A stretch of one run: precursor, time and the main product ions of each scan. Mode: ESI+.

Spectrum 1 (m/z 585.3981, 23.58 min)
mz,intensity
227.200,1
585.399,100

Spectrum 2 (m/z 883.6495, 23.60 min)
mz,intensity
601.393,1
883.649,100

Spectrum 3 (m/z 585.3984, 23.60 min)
mz,intensity
585.398,100

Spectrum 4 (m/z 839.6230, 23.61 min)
mz,intensity
839.623,100

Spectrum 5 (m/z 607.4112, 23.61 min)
mz,intensity
227.201,1
309.280,1
605.424,1
607.411,100

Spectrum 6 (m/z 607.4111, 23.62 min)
mz,intensity
227.201,1
309.280,1
605.424,1
607.411,100

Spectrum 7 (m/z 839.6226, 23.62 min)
mz,intensity
839.622,100

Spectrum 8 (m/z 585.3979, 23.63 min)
mz,intensity
317.207,2
331.222,1
585.398,100

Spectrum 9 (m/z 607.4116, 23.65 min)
mz,intensity
227.201,1
309.280,1
607.411,100

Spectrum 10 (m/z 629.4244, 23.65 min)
mz,intensity
227.202,1
309.279,1
561.450,1
629.425,100

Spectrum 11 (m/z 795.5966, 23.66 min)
mz,intensity
169.076,2
795.596,100

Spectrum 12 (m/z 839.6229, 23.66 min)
mz,intensity
839.622,100

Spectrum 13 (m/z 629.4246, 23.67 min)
mz,intensity
227.201,2
309.279,1
629.424,100

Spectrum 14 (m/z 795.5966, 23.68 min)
mz,intensity
169.077,2
795.595,100

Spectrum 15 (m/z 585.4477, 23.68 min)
mz,intensity
62.982,6
317.207,100
318.210,15
331.223,42
332.226,9
585.447,8

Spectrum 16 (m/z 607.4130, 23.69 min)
mz,intensity
605.425,1
607.411,100

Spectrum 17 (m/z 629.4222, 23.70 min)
mz,intensity
227.201,2
309.279,1
561.450,1
629.424,100

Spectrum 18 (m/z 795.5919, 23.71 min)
mz,intensity
169.077,3
795.595,100

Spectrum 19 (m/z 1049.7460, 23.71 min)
mz,intensity
769.508,2
1049.747,100

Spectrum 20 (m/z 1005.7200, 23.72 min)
mz,intensity
725.475,1
1005.721,100

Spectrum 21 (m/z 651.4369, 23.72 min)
mz,intensity
227.201,1
309.278,1
317.205,1
585.450,1
620.415,1
651.437,100

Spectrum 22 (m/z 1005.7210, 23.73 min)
mz,intensity
725.479,1
1005.721,100

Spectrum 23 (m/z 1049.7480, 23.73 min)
mz,intensity
769.505,2
770.511,2
1049.747,100

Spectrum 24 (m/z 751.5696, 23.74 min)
mz,intensity
169.076,6
613.462,2
751.569,100

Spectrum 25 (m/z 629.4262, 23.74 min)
mz,intensity
90.977,3
227.201,1
309.281,1
561.449,20
562.452,8
563.455,2
629.424,100

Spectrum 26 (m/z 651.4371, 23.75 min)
mz,intensity
227.201,2
309.279,1
310.281,1
651.437,100

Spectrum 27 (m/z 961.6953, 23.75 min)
mz,intensity
961.695,100

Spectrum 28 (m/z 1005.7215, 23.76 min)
mz,intensity
1005.721,100

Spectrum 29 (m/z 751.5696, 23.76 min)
mz,intensity
169.076,2
651.439,2
751.570,100

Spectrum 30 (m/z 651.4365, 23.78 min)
mz,intensity
227.201,2
309.280,1
651.437,100

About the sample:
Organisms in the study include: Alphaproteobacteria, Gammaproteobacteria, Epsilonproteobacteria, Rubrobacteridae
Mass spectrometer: maXis
Method: C18 reversed phase, positive ESI, maXis QToF
Material: bacterial cells
Extract: acetone extract of biomass
Data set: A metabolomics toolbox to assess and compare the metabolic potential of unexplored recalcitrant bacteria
